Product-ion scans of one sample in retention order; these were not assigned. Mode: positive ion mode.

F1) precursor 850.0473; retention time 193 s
mz <- c(155.9847, 158.9020, 175.1219, 181.0213, 233.9213, 249.8999, 256.1593, 302.9243, 319.9268, 392.9122, 449.9348, 451.9601, 602.7465, 655.9789, 675.6512, 675.9764, 676.9836, 695.9879, 808.0020, 809.0073, 813.0368, 850.0504)
intensity <- c(8, 9, 9, 5, 6, 5, 7, 7, 17, 8, 6, 11, 7, 7, 8, 23, 12, 6, 100, 24, 6, 37)

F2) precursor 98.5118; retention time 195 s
mz <- c(87.0035, 96.0126)
intensity <- c(100, 15)

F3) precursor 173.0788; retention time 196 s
mz <- c(103.0253, 103.0597, 113.9645, 121.0212, 121.0704, 131.9287, 132.9748, 133.9221, 139.0182, 149.0026, 149.9408, 150.0167, 150.9663, 154.9716, 155.9744, 156.9776, 167.0109, 173.0774)
intensity <- c(7, 13, 5, 14, 9, 10, 6, 6, 7, 5, 12, 8, 7, 5, 6, 3, 5, 100)

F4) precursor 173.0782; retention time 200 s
mz <- c(114.0912, 121.8367, 131.9294, 131.9524, 147.0296, 149.9394, 150.0138, 155.9574, 167.9571, 167.9767, 173.0787)
intensity <- c(9, 7, 20, 7, 11, 12, 13, 6, 5, 6, 100)

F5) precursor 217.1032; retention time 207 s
mz <- c(81.0691, 95.0858, 132.9543, 134.9651, 155.9709, 156.9770, 157.0717, 158.0078, 173.9810, 174.9683, 189.0219, 191.9697, 192.9752, 192.9906, 217.1041)
intensity <- c(8, 9, 8, 13, 7, 10, 10, 8, 15, 6, 8, 11, 9, 8, 100)

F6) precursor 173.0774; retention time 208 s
mz <- c(111.9773, 121.0113, 131.9290, 133.9281, 145.0022, 145.0434, 149.9389, 150.0150, 155.9545, 162.0070, 167.9472, 167.9769, 173.0787)
intensity <- c(6, 4, 5, 3, 3, 7, 12, 20, 4, 6, 4, 7, 100)

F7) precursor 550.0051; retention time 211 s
mz <- c(95.0126, 115.9591, 153.9828, 165.0525, 172.9466, 240.9597, 339.9521, 356.9855, 359.0682, 364.7610, 367.0696, 375.2056, 420.1241, 427.9953, 479.9889, 509.1770, 525.9916, 526.5162, 526.9871, 527.4969, 533.6063, 544.9415)
intensity <- c(14, 28, 12, 10, 11, 10, 16, 15, 15, 15, 16, 11, 10, 23, 10, 12, 12, 20, 100, 15, 17, 10)

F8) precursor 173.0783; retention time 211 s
mz <- c(93.0360, 95.0826, 126.9205, 127.1074, 131.9265, 149.9450, 150.0115, 150.9581, 153.9513, 153.9771, 167.0115, 167.9499, 173.0762)
intensity <- c(6, 11, 7, 7, 13, 10, 6, 6, 6, 6, 5, 12, 100)

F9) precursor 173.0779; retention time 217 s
mz <- c(130.9915, 131.9279, 132.0049, 132.9253, 132.9580, 149.9522, 150.0126, 150.9386, 150.9690, 154.9687, 155.9742, 169.9795, 173.0776)
intensity <- c(4, 14, 12, 7, 12, 9, 15, 7, 5, 6, 16, 7, 100)

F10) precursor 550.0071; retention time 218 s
mz <- c(115.9594, 116.9637, 133.9706, 151.9791, 210.9203, 247.9291, 258.9167, 272.0671, 273.1033, 288.0415, 409.9751, 414.7924, 511.4921, 526.0038, 526.9899, 527.4908, 528.0008, 530.7689, 530.8994, 537.2167, 538.5047, 539.5117)
intensity <- c(26, 11, 28, 22, 10, 16, 11, 9, 9, 13, 15, 9, 10, 20, 100, 43, 13, 9, 10, 9, 16, 9)

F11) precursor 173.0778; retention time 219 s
mz <- c(84.9587, 112.9535, 131.9301, 131.9728, 136.1264, 137.0989, 139.0216, 144.0249, 149.9393, 150.0161, 151.0205, 155.0282, 155.9741, 157.1221, 159.0567, 163.9762, 167.9488, 173.0772)
intensity <- c(8, 7, 13, 11, 12, 8, 7, 12, 11, 7, 10, 13, 8, 12, 11, 9, 8, 100)

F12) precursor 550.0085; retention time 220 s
mz <- c(101.9677, 115.9605, 116.9601, 133.9658, 229.9187, 247.0810, 247.9301, 250.1345, 269.1170, 288.8973, 343.1566, 346.0408, 363.1121, 399.1913, 433.9485, 470.9549, 479.2450, 496.8741, 526.5026, 526.9896, 527.4926, 538.5060)
intensity <- c(8, 20, 9, 8, 8, 11, 11, 11, 12, 9, 10, 10, 9, 9, 11, 11, 14, 12, 22, 100, 16, 23)

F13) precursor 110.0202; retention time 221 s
mz <- c(87.0051, 96.0088, 98.0169, 99.9466)
intensity <- c(62, 100, 60, 9)

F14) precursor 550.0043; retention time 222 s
mz <- c(115.9627, 167.0199, 167.1165, 173.0137, 260.9632, 296.9304, 299.9227, 303.0420, 350.9752, 359.9539, 384.4456, 394.4641, 448.0909, 451.9653, 454.9610, 509.3898, 526.0232, 526.9977, 527.4816, 539.4660, 541.4998, 548.0148)
intensity <- c(14, 12, 13, 17, 11, 10, 11, 10, 15, 13, 16, 15, 14, 12, 13, 10, 12, 100, 24, 12, 11, 10)

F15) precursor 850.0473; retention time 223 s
mz <- c(137.0765, 154.9945, 185.9462, 258.9233, 276.9710, 299.9299, 319.9266, 339.9419, 368.9793, 379.0215, 385.2169, 471.9706, 480.9177, 490.0494, 515.8090, 655.9788, 673.0821, 675.9836, 808.0014, 809.0142, 809.9844, 847.2132)
intensity <- c(7, 7, 6, 6, 6, 10, 9, 10, 6, 6, 6, 6, 7, 7, 7, 11, 8, 10, 100, 11, 6, 7)

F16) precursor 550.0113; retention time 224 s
mz <- c(115.9596, 133.9680, 136.0285, 160.8803, 231.1200, 257.0199, 301.9890, 333.1345, 345.1076, 352.8937, 367.9693, 400.9649, 433.9438, 473.0216, 474.8007, 506.8000, 525.9958, 526.9904, 529.5226, 538.5051, 539.4862, 545.9547)
intensity <- c(9, 14, 16, 16, 9, 9, 10, 14, 9, 9, 9, 9, 17, 10, 9, 10, 12, 100, 14, 13, 10, 10)

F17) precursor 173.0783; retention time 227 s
mz <- c(84.9604, 88.0179, 131.9272, 149.0024, 150.0137, 155.9731, 156.1362, 158.0633, 167.9397, 167.9480, 167.9750, 168.9781, 173.0775)
intensity <- c(6, 4, 7, 14, 17, 3, 5, 9, 5, 7, 6, 8, 100)

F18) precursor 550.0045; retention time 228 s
mz <- c(115.9600, 117.9609, 149.0194, 175.0345, 230.0819, 232.9193, 259.1628, 342.0485, 355.0577, 375.4502, 416.0162, 433.0994, 454.9330, 455.2236, 470.9707, 471.0006, 526.5124, 526.9920, 527.4971, 536.9861, 537.0107, 538.5115)
intensity <- c(23, 10, 18, 14, 13, 19, 11, 10, 19, 14, 12, 13, 11, 12, 12, 13, 11, 100, 27, 11, 14, 11)

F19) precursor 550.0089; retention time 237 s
mz <- c(115.9571, 133.9715, 173.0099, 210.9205, 255.1172, 260.0548, 266.9903, 270.9486, 316.8638, 408.8924, 456.8817, 497.8844, 506.9522, 516.2087, 526.5051, 526.9931, 527.4681, 527.5032, 531.5078, 537.0148, 541.4905, 547.0167)
intensity <- c(11, 32, 11, 12, 8, 13, 10, 10, 12, 10, 13, 13, 11, 10, 13, 100, 14, 11, 15, 11, 10, 12)

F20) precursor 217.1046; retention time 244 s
mz <- c(90.9409, 111.9841, 132.9562, 133.9206, 140.9959, 150.9702, 151.9354, 158.0864, 158.9958, 173.9875, 190.9858, 191.9916, 192.0153, 192.9925, 217.1006)
intensity <- c(5, 8, 7, 7, 8, 6, 10, 12, 9, 5, 9, 6, 10, 17, 100)

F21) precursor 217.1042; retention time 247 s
mz <- c(82.0278, 87.9572, 98.9753, 130.9995, 149.9591, 152.9726, 156.9733, 158.0085, 173.9793, 175.9851, 176.0130, 176.0872, 177.0125, 192.9972, 194.9532, 211.9952, 213.0181, 215.0423, 217.1049)
intensity <- c(8, 4, 7, 4, 3, 6, 9, 11, 7, 5, 10, 4, 4, 5, 6, 5, 4, 8, 100)

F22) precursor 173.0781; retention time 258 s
mz <- c(113.9841, 131.9480, 139.0233, 141.9579, 142.9511, 145.0074, 149.9386, 150.0165, 167.0123, 173.0774)
intensity <- c(7, 15, 13, 9, 6, 10, 16, 39, 5, 100)

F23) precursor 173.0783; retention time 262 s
mz <- c(142.9912, 148.9466, 149.0018, 149.9384, 149.9629, 149.9952, 155.9779, 167.9448, 173.0755)
intensity <- c(8, 8, 7, 8, 7, 7, 6, 6, 100)

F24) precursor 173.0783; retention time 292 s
mz <- c(90.9013, 125.9830, 130.0019, 132.0043, 148.9737, 149.9434, 150.9610, 154.9618, 155.1144, 173.0765)
intensity <- c(8, 13, 11, 13, 14, 19, 6, 11, 7, 100)

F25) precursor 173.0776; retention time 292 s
mz <- c(113.0963, 130.0906, 131.9258, 140.9511, 149.9423, 150.0047, 155.9737, 166.8925, 173.0776)
intensity <- c(9, 11, 14, 7, 14, 3, 6, 4, 100)

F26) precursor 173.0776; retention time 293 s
mz <- c(87.0472, 116.0707, 141.0183, 149.9406, 150.0138, 153.9540, 168.0321, 173.0781)
intensity <- c(11, 8, 11, 9, 25, 12, 10, 100)

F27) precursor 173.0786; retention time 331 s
mz <- c(82.0677, 84.9618, 109.9689, 131.9317, 148.9387, 149.9396, 150.0112, 155.9759, 173.0780)
intensity <- c(4, 7, 6, 3, 6, 15, 12, 4, 100)

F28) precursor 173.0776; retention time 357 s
mz <- c(112.9909, 131.9191, 144.9778, 149.9355, 149.9608, 150.0100, 150.9019, 151.0333, 151.9703, 155.1026, 167.9498, 173.0799)
intensity <- c(12, 20, 5, 9, 8, 17, 9, 12, 6, 6, 7, 100)

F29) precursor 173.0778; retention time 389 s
mz <- c(108.9141, 113.9633, 116.0728, 129.0610, 131.9260, 143.0674, 148.9547, 149.9391, 150.0096, 150.9699, 153.9788, 173.0775)
intensity <- c(7, 8, 8, 8, 12, 4, 7, 19, 12, 8, 4, 100)

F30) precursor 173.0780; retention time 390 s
mz <- c(87.0450, 121.0084, 129.1484, 131.9357, 131.9732, 132.9304, 149.9403, 151.0167, 167.9528, 173.0778)
intensity <- c(5, 6, 3, 5, 4, 4, 19, 5, 5, 100)

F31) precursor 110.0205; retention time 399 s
mz <- c(87.0044, 95.0107, 96.0052, 98.0130, 99.0117, 100.9437, 105.0137)
intensity <- c(100, 10, 18, 44, 18, 27, 16)

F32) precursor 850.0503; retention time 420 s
mz <- c(170.0712, 173.0135, 175.9886, 245.9364, 335.9495, 337.9496, 528.0450, 563.9166, 563.9589, 628.8569, 675.9940, 715.8781, 774.9628, 784.6200, 802.3603, 807.8335, 807.9971, 809.0011, 818.6252, 832.7104, 847.4138, 850.0480)
intensity <- c(6, 6, 5, 8, 5, 6, 5, 7, 7, 5, 11, 5, 5, 6, 6, 9, 100, 25, 5, 5, 6, 24)

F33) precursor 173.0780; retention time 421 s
mz <- c(125.9654, 128.9835, 131.9292, 131.9711, 132.0045, 143.9509, 149.9391, 155.9643, 167.0061, 167.9433, 167.9694, 173.0793)
intensity <- c(7, 4, 8, 6, 7, 9, 23, 5, 5, 10, 6, 100)

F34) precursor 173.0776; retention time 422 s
mz <- c(113.0839, 116.0504, 131.9291, 131.9906, 148.0135, 149.9384, 150.0079, 153.9664, 154.9650, 156.9405, 167.9639, 168.1050, 173.0777)
intensity <- c(11, 6, 6, 10, 8, 5, 8, 11, 11, 7, 7, 7, 100)

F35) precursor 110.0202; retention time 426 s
mz <- c(86.0075, 87.0035, 95.0137, 96.0093, 98.0153, 99.0148, 104.0184)
intensity <- c(22, 100, 14, 68, 12, 23, 11)

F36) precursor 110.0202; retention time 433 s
mz <- c(87.0042, 96.0101, 98.0141, 98.8769, 99.1001, 99.9489, 100.0169)
intensity <- c(74, 100, 54, 17, 11, 21, 33)

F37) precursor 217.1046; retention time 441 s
mz <- c(116.0040, 134.0090, 151.9400, 151.9730, 159.0957, 165.1113, 169.9486, 171.9515, 173.9810, 174.9554, 183.1706, 190.9645, 193.0160, 199.0204, 217.1046)
intensity <- c(6, 9, 11, 6, 5, 12, 12, 5, 7, 8, 7, 7, 9, 6, 100)

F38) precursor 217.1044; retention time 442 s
mz <- c(105.0332, 128.0190, 133.9282, 136.8758, 152.9716, 155.9750, 173.9841, 175.8963, 193.0032, 217.1030)
intensity <- c(7, 9, 4, 8, 10, 11, 7, 7, 8, 100)

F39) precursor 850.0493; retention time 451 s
mz <- c(120.0844, 173.9922, 221.9479, 226.9387, 236.9534, 298.8950, 299.1288, 299.9299, 316.9708, 411.9478, 473.4370, 601.8893, 675.9864, 686.9628, 693.9417, 698.5849, 718.2859, 778.1837, 806.9684, 807.9952, 808.9921, 850.0432)
intensity <- c(8, 17, 8, 7, 7, 8, 8, 9, 8, 7, 8, 8, 21, 9, 9, 8, 9, 8, 8, 100, 14, 22)

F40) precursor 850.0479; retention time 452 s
mz <- c(126.0524, 172.0033, 212.9915, 236.9577, 279.9382, 292.8706, 299.9296, 353.8347, 354.1546, 364.1974, 385.2724, 414.2261, 455.1886, 465.4801, 529.2846, 543.9691, 675.9866, 738.7153, 807.9957, 808.9985, 845.9623, 850.0451)
intensity <- c(5, 6, 5, 5, 5, 7, 6, 9, 6, 5, 6, 5, 5, 5, 5, 6, 8, 6, 100, 14, 5, 48)

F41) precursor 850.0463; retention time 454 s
mz <- c(197.1152, 248.9121, 259.1149, 331.2148, 345.9659, 397.2467, 405.1779, 494.3312, 540.2619, 564.9705, 565.4124, 583.9674, 642.9597, 675.9744, 682.0961, 693.9983, 695.9888, 708.3083, 760.9530, 808.0026, 808.9937, 850.0529)
intensity <- c(4, 4, 4, 4, 4, 4, 4, 7, 4, 5, 5, 4, 4, 8, 4, 9, 4, 4, 4, 100, 10, 12)

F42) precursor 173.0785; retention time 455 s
mz <- c(90.9025, 90.9448, 126.0924, 131.9278, 132.9570, 143.1147, 149.9357, 150.0148, 153.9751, 167.9461, 173.0794)
intensity <- c(8, 12, 8, 21, 9, 11, 15, 8, 8, 4, 100)

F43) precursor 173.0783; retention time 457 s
mz <- c(90.9468, 101.0184, 125.9637, 131.9301, 148.9785, 149.0971, 149.9334, 154.0865, 154.9631, 155.9683, 173.0774)
intensity <- c(8, 10, 10, 7, 7, 13, 4, 8, 11, 10, 100)

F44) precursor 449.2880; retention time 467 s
mz <- c(85.0260, 140.9733, 174.0551, 177.1102, 188.9175, 199.0890, 207.1468, 243.1518, 286.9836, 318.1350, 384.8894, 413.0931, 423.9858, 427.2091, 429.2802, 435.2693, 442.2034, 447.7737, 449.2850)
intensity <- c(5, 4, 8, 5, 6, 3, 8, 8, 6, 6, 4, 4, 3, 6, 3, 8, 5, 4, 100)

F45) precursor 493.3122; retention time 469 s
mz <- c(135.1174, 155.0087, 155.0668, 172.0667, 198.9575, 199.0252, 242.2946, 247.0522, 263.2064, 290.9840, 310.0206, 317.2084, 318.1389, 326.0206, 383.0631, 415.0057, 424.8937, 444.0031, 447.7946, 491.2539, 491.3041, 493.3113)
intensity <- c(6, 8, 14, 9, 10, 7, 11, 7, 6, 6, 11, 6, 8, 7, 7, 5, 6, 8, 9, 8, 6, 100)

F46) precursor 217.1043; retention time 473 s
mz <- c(97.9908, 98.9750, 103.0351, 133.9292, 134.8884, 150.9682, 152.8960, 155.9677, 171.9870, 173.9827, 174.9626, 192.9605, 217.1027)
intensity <- c(5, 14, 3, 9, 3, 6, 4, 6, 6, 6, 12, 4, 100)

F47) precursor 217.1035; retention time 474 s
mz <- c(133.9679, 134.9758, 135.9317, 141.8195, 168.9857, 169.9438, 174.1365, 174.9548, 176.0190, 177.0587, 212.0324, 213.9481, 215.0926, 217.1006)
intensity <- c(15, 14, 14, 13, 9, 9, 9, 12, 7, 11, 15, 8, 8, 100)

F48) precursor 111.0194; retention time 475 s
mz <- c(87.0036, 88.0198, 89.0031, 90.0103, 90.9456, 96.0115, 97.0090, 99.9478, 100.0113, 105.0136, 109.0167)
intensity <- c(100, 24, 27, 51, 12, 73, 34, 19, 31, 17, 22)

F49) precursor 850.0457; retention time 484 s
mz <- c(136.0748, 310.9602, 319.9239, 320.9218, 339.9450, 356.9399, 426.6886, 451.9613, 465.6735, 469.9525, 489.9428, 523.9661, 543.9611, 594.8775, 675.9792, 676.9814, 706.4841, 807.9968, 809.0038, 813.1349, 818.9873, 850.0483)
intensity <- c(6, 6, 6, 7, 9, 6, 7, 10, 11, 6, 6, 9, 11, 6, 22, 8, 6, 100, 22, 7, 6, 31)

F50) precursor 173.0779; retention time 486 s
mz <- c(89.9572, 90.9007, 131.9504, 144.9765, 145.0072, 149.9403, 150.0156, 153.9601, 154.9658, 173.0795)
intensity <- c(12, 6, 8, 4, 11, 16, 6, 11, 9, 100)

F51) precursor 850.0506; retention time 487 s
mz <- c(187.0960, 227.9245, 256.9708, 269.0363, 297.9318, 299.2517, 310.1567, 431.9454, 437.8493, 449.0654, 451.9543, 497.3419, 543.9582, 635.9527, 655.9680, 675.9725, 693.9809, 808.0038, 809.0039, 822.4200, 846.9888, 850.0523)
intensity <- c(8, 9, 7, 7, 7, 20, 7, 12, 8, 8, 12, 7, 8, 11, 14, 17, 10, 100, 26, 7, 8, 26)

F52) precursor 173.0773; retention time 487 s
mz <- c(87.0440, 130.9549, 149.9191, 149.9409, 155.9765, 167.9627, 173.0779)
intensity <- c(6, 4, 5, 12, 6, 6, 100)

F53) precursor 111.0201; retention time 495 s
mz <- c(78.9976, 87.0045, 89.0018, 96.0109, 97.0058, 99.0083, 105.0148, 108.0229, 109.0168)
intensity <- c(24, 44, 21, 100, 34, 43, 21, 18, 18)

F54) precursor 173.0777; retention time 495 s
mz <- c(125.9616, 127.9782, 131.9303, 131.9625, 132.0022, 153.9618, 154.9609, 167.9481, 167.9795, 173.0783)
intensity <- c(6, 11, 9, 4, 8, 6, 10, 9, 13, 100)

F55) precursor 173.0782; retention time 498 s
mz <- c(85.9910, 97.0639, 107.9388, 108.9115, 131.9310, 133.9681, 147.0044, 149.9404, 166.9574, 173.0777)
intensity <- c(13, 12, 14, 5, 9, 12, 10, 18, 9, 100)

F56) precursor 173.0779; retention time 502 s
mz <- c(86.0975, 128.9689, 132.1079, 143.9796, 148.9551, 149.9388, 150.9754, 151.9081, 154.9727, 155.9771, 173.0785)
intensity <- c(7, 9, 8, 9, 7, 6, 5, 6, 5, 5, 100)

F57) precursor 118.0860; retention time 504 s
mz <- c(108.5689, 118.0858)
intensity <- c(13, 100)

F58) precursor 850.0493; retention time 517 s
mz <- c(133.1056, 242.1312, 246.9347, 293.2279, 305.0022, 313.2740, 317.0659, 366.2657, 385.2702, 386.2746, 390.7655, 391.9458, 544.9608, 563.9697, 575.5763, 584.9517, 675.9769, 733.3657, 808.0008, 809.0051, 847.4778, 850.0472)
intensity <- c(6, 7, 6, 6, 7, 6, 6, 6, 37, 16, 5, 5, 7, 5, 6, 5, 23, 7, 100, 28, 9, 37)

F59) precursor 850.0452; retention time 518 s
mz <- c(175.1505, 220.1712, 299.9277, 309.1896, 319.9461, 348.1481, 368.9703, 385.2643, 386.1353, 487.3383, 508.2765, 605.3195, 630.9285, 642.4307, 675.9866, 766.8004, 769.0859, 807.9993, 809.0109, 811.0122, 833.8358, 850.0474)
intensity <- c(8, 10, 9, 14, 8, 11, 8, 10, 8, 8, 8, 9, 8, 9, 9, 10, 9, 100, 14, 8, 9, 52)

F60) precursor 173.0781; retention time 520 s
mz <- c(88.0135, 90.9490, 130.9645, 131.9363, 149.9687, 153.9664, 154.9619, 157.9761, 158.9251, 173.0793)
intensity <- c(19, 12, 11, 15, 15, 13, 13, 13, 10, 100)

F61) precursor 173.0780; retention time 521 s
mz <- c(129.9717, 140.9510, 149.9384, 149.9596, 156.1057, 169.9519, 173.0762)
intensity <- c(5, 5, 5, 5, 8, 5, 100)

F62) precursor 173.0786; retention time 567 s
mz <- c(92.9645, 113.9394, 126.9661, 131.9332, 132.9311, 146.9996, 154.8415, 155.9679, 173.0774)
intensity <- c(6, 10, 8, 13, 10, 11, 5, 12, 100)

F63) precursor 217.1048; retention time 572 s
mz <- c(80.9492, 116.9842, 126.9718, 128.9864, 133.9195, 133.9607, 135.1213, 140.0701, 151.9771, 152.9459, 176.9521, 187.0033, 187.9992, 192.9594, 194.9825, 211.9309, 217.1050)
intensity <- c(5, 4, 6, 4, 5, 11, 7, 8, 7, 7, 10, 4, 6, 5, 5, 7, 100)

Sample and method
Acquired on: maXis
Run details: run type: blank
Project: CalTech murine model autism study
